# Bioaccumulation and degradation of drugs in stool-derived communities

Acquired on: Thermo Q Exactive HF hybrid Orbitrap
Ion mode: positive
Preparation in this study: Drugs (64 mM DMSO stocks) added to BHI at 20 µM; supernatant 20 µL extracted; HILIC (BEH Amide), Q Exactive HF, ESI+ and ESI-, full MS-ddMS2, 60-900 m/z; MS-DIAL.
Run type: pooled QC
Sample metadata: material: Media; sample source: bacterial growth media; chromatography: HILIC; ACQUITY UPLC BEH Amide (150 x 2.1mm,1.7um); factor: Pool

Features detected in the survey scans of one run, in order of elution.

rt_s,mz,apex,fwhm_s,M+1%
20,182.1652,4.2e6,1,-
20,72.0813,3.8e6,2,-
20,142.9620,3.4e6,2,10
20,233.9149,3.0e6,1,-
20,115.1232,2.8e6,1,-
20,464.7226,2.8e6,2,12
20,235.9131,2.8e6,1,-
20,140.9618,2.8e6,1,-
20,211.1998,2.6e6,1,-
20,142.9591,2.2e6,2,15
20,155.1180,2.1e6,1,-
20,88.0761,1.8e6,1,-
20,144.9752,1.7e6,2,-
20,96.0811,1.5e6,1,-
20,366.7981,1.3e6,2,-
20,115.0949,1.2e6,1,-
20,98.0967,1.2e6,1,-
20,100.9323,1.2e6,2,-
20,87.0044,1.2e6,1,-
20,137.1074,1.1e6,1,-
20,156.1495,1.1e6,1,-
20,145.0147,1.0e6,1,-
20,144.9513,8.9e5,1,-
20,141.9521,7.7e5,2,-
20,212.0740,7.1e5,1,-
20,334.8074,7.1e5,1,-
20,158.1177,6.3e5,1,-
20,147.9773,6.2e5,1,-
20,118.1228,5.9e5,1,-
20,368.7933,5.4e5,1,-
20,210.0584,5.1e5,1,-
20,141.9901,4.8e5,2,-
20,70.0656,4.8e5,2,-
20,144.9727,4.7e5,1,-
20,141.9280,4.1e5,2,-
20,163.9906,4.0e5,2,-
20,300.8973,4.0e5,2,-
20,363.8009,3.7e5,1,-
20,142.1226,3.5e5,2,-
20,436.7275,3.5e5,1,-
20,99.0108,3.4e5,2,-
21,285.8935,4.5e6,2,-
21,336.8026,3.3e6,2,-
21,143.9591,3.2e6,2,-
21,326.9201,3.0e6,3,-
21,223.9884,2.0e6,7,-
21,505.7492,1.9e6,2,-
21,303.9040,1.8e6,1,-
21,111.9686,1.8e6,2,-
21,180.1594,1.5e6,4,-
21,286.8916,1.4e6,2,-
21,72.9376,1.4e6,2,-
21,145.9792,1.4e6,1,-
21,364.7975,1.4e6,2,-
21,157.9739,1.4e6,2,-
21,145.9544,1.3e6,2,-
21,128.9509,1.3e6,2,-
21,142.9912,1.2e6,4,-
21,144.9889,1.2e6,1,-
21,107.0705,1.2e6,4,-
21,357.8233,1.1e6,2,-
21,291.8844,8.9e5,2,-
21,95.9738,8.0e5,2,-
21,116.9721,7.9e5,2,-
21,171.1492,7.8e5,14,-
21,462.7271,7.7e5,1,-
21,130.9665,6.6e5,2,-
21,98.9617,6.2e5,2,-
21,114.9644,5.9e5,2,-
21,309.8952,5.0e5,2,-
21,96.9615,5.0e5,2,-
21,158.9723,4.6e5,2,-
21,112.9561,4.6e5,2,-
21,160.9696,4.0e5,1,-
21,96.9722,3.4e5,2,-
21,98.9696,3.4e5,1,-
21,181.9883,2.4e6,7,-
21,141.9833,2.4e6,5,-
21,166.0975,1.9e6,3,-
21,125.0710,1.8e6,3,-
21,194.1540,1.7e6,16,-
21,405.8242,1.5e6,3,-
21,407.8243,1.2e6,2,-
21,332.9107,9.3e5,3,-
21,61.0402,8.6e5,4,-
21,129.9587,8.4e5,4,-
21,116.1436,7.9e5,3,-
21,377.8292,7.1e5,2,-
21,125.9723,7.0e5,2,-
21,177.9797,5.7e5,2,-
21,207.1240,5.6e5,2,-
21,89.0601,5.5e5,3,-
21,202.1226,5.0e5,3,-
21,384.8085,4.3e5,1,-
21,299.9126,4.0e5,2,-
21,302.9162,3.9e5,1,-
21,160.9644,3.7e5,2,-
21,218.1539,3.6e5,2,-
21,304.9023,3.4e5,1,-
21,152.9949,3.4e5,2,-
21,154.9902,5.0e6,7,-
21,708.5116,1.8e6,2,-
21,327.9180,9.6e5,3,-
21,188.9785,8.7e5,6,-
21,107.5176,4.7e5,1,-
21,449.8140,4.5e5,1,-
21,104.0708,4.0e5,2,-
21,158.1540,3.7e5,2,-
22,124.0870,3.1e6,2,-
22,680.4805,1.9e6,2,47
22,536.1653,1.8e6,2,-
22,663.4534,1.1e6,2,-
22,169.9773,1.0e6,7,-
22,433.8192,8.7e5,2,-
22,137.0000,6.9e5,4,-
22,341.9239,5.1e5,4,-
22,185.9832,3.7e5,2,-
22,311.2943,2.2e6,2,-
22,660.5772,8.0e5,2,-
22,181.9931,3.9e5,2,-
23,227.2005,5.0e6,2,-
23,269.2475,3.4e6,2,-
23,390.2487,3.2e6,2,-
23,297.2424,2.7e6,2,-
23,300.2533,2.0e6,2,-
23,374.2537,1.9e6,2,-
23,244.2272,1.7e6,2,-
23,384.3471,1.6e6,2,-
23,286.2741,1.5e6,2,-
23,605.3918,1.5e6,2,-
23,358.2015,1.5e6,2,-
23,314.2689,1.3e6,2,-
23,339.2893,1.1e6,2,-
23,414.3212,8.3e5,2,-
23,400.3420,7.7e5,2,74
23,201.9910,7.4e5,3,-
23,230.1751,5.0e6,2,-
23,316.2119,3.8e6,2,-
23,274.2013,3.6e6,2,-
23,255.1954,3.5e6,2,-
23,246.1336,3.4e6,2,-
23,195.1380,3.3e6,2,-
23,316.1755,3.2e6,4,-
23,351.2352,3.2e6,2,-
23,272.1857,3.0e6,2,-
23,330.2275,3.0e6,2,-
23,344.2066,2.9e6,2,-
23,360.2017,2.8e6,4,-
23,402.2487,2.7e6,2,-
23,300.1806,2.7e6,2,-
23,258.2064,2.3e6,1,-
23,232.1543,2.1e6,2,-
23,344.2431,1.8e6,3,-
23,286.2013,1.7e6,2,-
23,388.2693,1.6e6,2,-
23,316.2481,1.5e6,2,-
23,328.2118,1.3e6,2,-
23,167.1430,1.3e6,2,-
23,297.2061,1.2e6,2,-
23,358.2588,1.2e6,2,-
23,448.2909,1.2e6,4,-
23,372.2744,1.2e6,2,-
23,295.2268,1.2e6,3,-
23,87.0444,1.2e6,2,-
23,414.3577,1.1e6,2,-
23,372.2380,1.1e6,3,-
23,241.1797,1.1e6,2,-
23,302.2324,1.1e6,2,-
23,446.2748,1.1e6,3,-
23,460.2910,1.1e6,3,-
23,358.2951,1.1e6,2,-
23,207.1380,1.0e6,4,-
23,267.2319,1.0e6,2,-
23,464.2858,9.8e5,4,-
23,369.2273,9.7e5,4,-
23,237.1850,9.2e5,4,-
23,430.3164,8.8e5,2,-
23,283.2268,8.7e5,2,-
23,400.2328,8.3e5,2,-
23,388.3061,8.0e5,2,-
23,372.2015,7.3e5,2,-
23,446.3114,7.2e5,2,-
23,444.3321,7.0e5,2,-
23,474.3064,5.1e5,3,-
23,502.3372,4.3e5,2,-
23,255.1591,4.7e6,3,18
23,420.2591,3.9e6,3,-
23,360.2381,3.7e6,4,-
23,436.2543,3.6e6,3,27
23,258.1701,3.6e6,2,-
23,418.2437,3.5e6,3,24
23,213.1485,3.3e6,2,-
23,330.2640,2.9e6,2,-
23,248.1489,2.9e6,4,-
23,109.1014,2.8e6,5,-
23,313.2373,2.7e6,2,-
23,404.2644,2.6e6,2,-
23,123.1170,2.6e6,4,-
23,434.2383,2.5e6,4,-
23,302.1598,2.4e6,3,-
23,358.2223,2.4e6,3,-
23,376.1966,2.4e6,4,-
23,330.1909,2.2e6,3,-
23,318.2273,2.2e6,2,-
23,432.2586,2.1e6,4,-
23,253.1798,2.0e6,4,-
23,256.1544,1.9e6,2,-
23,452.2492,1.9e6,4,-
23,372.3108,1.9e6,2,-
23,318.2639,1.9e6,2,-
23,239.1642,1.7e6,3,-
23,476.2857,1.7e6,3,-
23,388.2328,1.7e6,4,-
23,348.2380,1.6e6,4,-
23,325.2011,1.6e6,3,-
23,416.2643,1.5e6,3,-
23,295.1901,1.5e6,3,-
23,230.1389,1.5e6,2,-
23,374.2900,1.5e6,2,-
23,402.2849,1.5e6,2,-
23,225.1850,1.4e6,2,-
23,346.2588,1.4e6,2,-
23,492.2808,1.3e6,4,-
23,223.1691,1.2e6,2,-
23,141.1274,1.2e6,2,-
23,416.2281,1.1e6,2,-
23,229.1072,1.1e6,3,-
23,149.1325,1.1e6,2,-
23,183.1380,1.1e6,3,-
23,199.1329,1.0e6,3,-
23,386.2900,9.2e5,2,-
23,283.1904,9.1e5,3,-
23,474.2700,8.9e5,3,-
23,338.3419,7.8e5,2,-
23,430.2438,7.6e5,3,-
23,446.2387,7.5e5,3,-
23,490.3016,7.3e5,3,-
23,127.1118,7.3e5,3,-
23,403.2329,7.0e5,3,-
23,353.2323,6.3e5,4,-
23,490.2651,6.1e5,3,-
23,279.1590,5.6e5,5,-
23,462.3065,5.3e5,2,-
23,548.3053,4.7e5,2,-
24,459.2407,4.9e6,2,-
24,288.2169,3.5e6,2,-
24,290.1961,3.5e6,3,-
24,559.1654,2.9e6,2,25
24,167.1067,2.6e6,4,-
24,271.1905,2.6e6,3,-
24,213.1122,2.5e6,4,-
24,600.1918,2.4e6,2,-
24,273.1696,2.1e6,3,-
24,125.0962,1.9e6,4,-
24,130.0500,1.9e6,2,-
24,239.1278,1.7e6,5,-
24,276.2169,1.4e6,2,-
24,169.1223,1.2e6,4,-
24,299.2217,6.7e5,2,-
24,211.0867,3.7e6,2,-
24,211.1329,2.9e6,4,-
24,359.3157,2.7e6,2,-
24,163.0390,1.5e6,2,-
24,172.9564,1.4e6,2,-
24,217.1071,1.2e6,3,-
24,226.0120,1.1e6,6,-
24,331.2844,4.3e6,2,-
24,222.1852,4.1e6,3,-
24,374.2174,3.3e6,3,-
24,158.1176,3.1e6,2,-
24,99.0808,3.1e6,3,-
24,200.1646,3.1e6,1,-
24,355.2844,2.9e6,2,-
24,531.1342,2.9e6,2,-
24,572.1608,2.8e6,2,-
24,234.1324,2.8e6,2,-
24,426.2309,2.2e6,2,-
24,434.2749,1.8e6,4,-
24,348.3109,1.7e6,2,-
24,299.1854,1.3e6,3,-
24,508.2754,7.1e5,2,-
25,272.1494,5.0e6,2,-
25,408.2230,4.2e6,2,-
25,199.1126,4.0e6,2,-
25,119.0857,3.5e6,2,-
25,396.2229,2.9e6,3,-
25,229.1434,2.8e6,3,-
25,332.1703,2.7e6,3,-
25,311.1852,2.3e6,3,-
25,454.2633,2.3e6,3,-
25,127.0755,2.1e6,3,-
25,107.0858,1.5e6,3,-
25,362.2537,1.4e6,3,-
25,258.1337,1.4e6,3,-
25,91.0546,1.3e6,5,-
25,464.2492,1.2e6,3,-
25,225.1485,1.2e6,4,-
25,292.2119,1.1e6,2,-
25,257.1748,1.0e6,4,-
25,135.1169,9.2e5,3,-
25,143.1068,9.0e5,3,-
25,288.1442,8.5e5,4,-
25,510.2915,7.1e5,2,-
25,165.1275,6.8e5,3,-
25,179.1431,5.7e5,3,-
25,227.1277,4.5e6,3,-
25,332.2067,4.4e6,2,-
25,137.0961,4.3e6,4,-
25,121.1013,3.8e6,4,-
25,406.2437,3.1e6,2,-
25,241.1434,3.0e6,2,-
25,271.1538,2.9e6,4,-
25,308.2065,2.9e6,2,-
25,171.1015,2.8e6,4,-
25,179.1066,2.7e6,4,-
25,157.0860,2.6e6,4,-
25,320.1704,2.6e6,4,-
25,390.2124,2.5e6,4,-
25,450.2700,2.5e6,2,-
25,153.0910,2.5e6,4,-
25,225.1121,2.5e6,2,-
25,438.2699,2.5e6,2,-
25,165.0911,2.5e6,4,-
25,185.1172,2.3e6,3,-
25,269.1384,2.2e6,3,-
25,448.2543,2.2e6,4,-
25,151.0754,2.2e6,2,-
25,341.1961,2.1e6,3,-
25,257.1383,2.1e6,2,-
25,346.1857,2.1e6,4,-
25,404.2279,2.1e6,2,-
25,269.1748,2.0e6,4,-
25,209.1173,1.8e6,3,-
25,243.1591,1.8e6,2,-
25,301.1646,1.7e6,3,-
25,267.1589,1.7e6,3,-
25,193.1224,1.7e6,3,-
25,466.2651,1.6e6,2,-
25,260.1857,1.6e6,2,-
25,406.2075,1.6e6,2,-
25,394.2073,1.6e6,3,-
25,253.1434,1.6e6,4,-
25,195.1017,1.5e6,3,-
25,408.2595,1.5e6,3,-
25,237.1485,1.5e6,4,-
25,359.2064,1.4e6,3,-
25,327.1804,1.4e6,4,-
25,494.2964,1.3e6,3,-
25,185.0809,1.3e6,2,-
25,297.1696,1.3e6,4,-
25,299.1488,1.2e6,4,-
25,322.2223,1.2e6,2,-
25,462.2696,1.2e6,4,-
25,129.0911,1.2e6,4,-
25,93.0702,1.2e6,4,-
25,287.1854,1.1e6,3,-
25,111.0443,1.1e6,5,-
25,151.1118,1.0e6,4,-
25,251.1640,1.0e6,3,-
25,343.2117,1.0e6,4,-
25,113.0963,9.9e5,3,-
25,357.1908,9.9e5,4,-
25,251.1279,9.8e5,4,-
25,385.2224,9.8e5,3,-
25,355.2115,9.0e5,2,-
25,177.1274,9.0e5,3,-
25,478.3015,8.7e5,4,-
25,181.0858,8.2e5,4,-
25,478.2648,8.2e5,4,-
25,85.0652,8.0e5,4,-
26,352.1966,4.8e6,2,-
26,193.1700,4.7e6,1,-
26,218.1387,4.5e6,2,-
26,139.0754,4.5e6,3,-
26,266.1597,4.4e6,2,-
26,350.2174,4.3e6,2,-
26,321.1000,3.8e6,1,-
26,340.1966,3.4e6,1,-
26,289.1645,3.4e6,2,-
26,382.2437,3.4e6,2,-
26,255.1227,3.3e6,2,-
26,215.1278,3.2e6,3,-
26,276.1805,3.2e6,3,-
26,125.0598,3.2e6,2,-
26,207.1856,3.1e6,1,-
26,116.1436,3.1e6,1,-
26,394.2440,3.0e6,2,-
26,181.1223,3.0e6,4,-
26,227.1753,2.9e6,1,-
26,201.1121,2.9e6,2,-
26,131.0704,2.9e6,2,-
26,364.1968,2.7e6,2,-
26,139.1118,2.6e6,4,-
26,224.0117,2.6e6,6,-
26,111.0205,2.6e6,7,-
26,350.1811,2.6e6,2,-
26,231.0932,2.5e6,1,-
26,334.2225,2.4e6,2,-
26,410.2389,2.4e6,2,-
26,181.1335,2.4e6,1,-
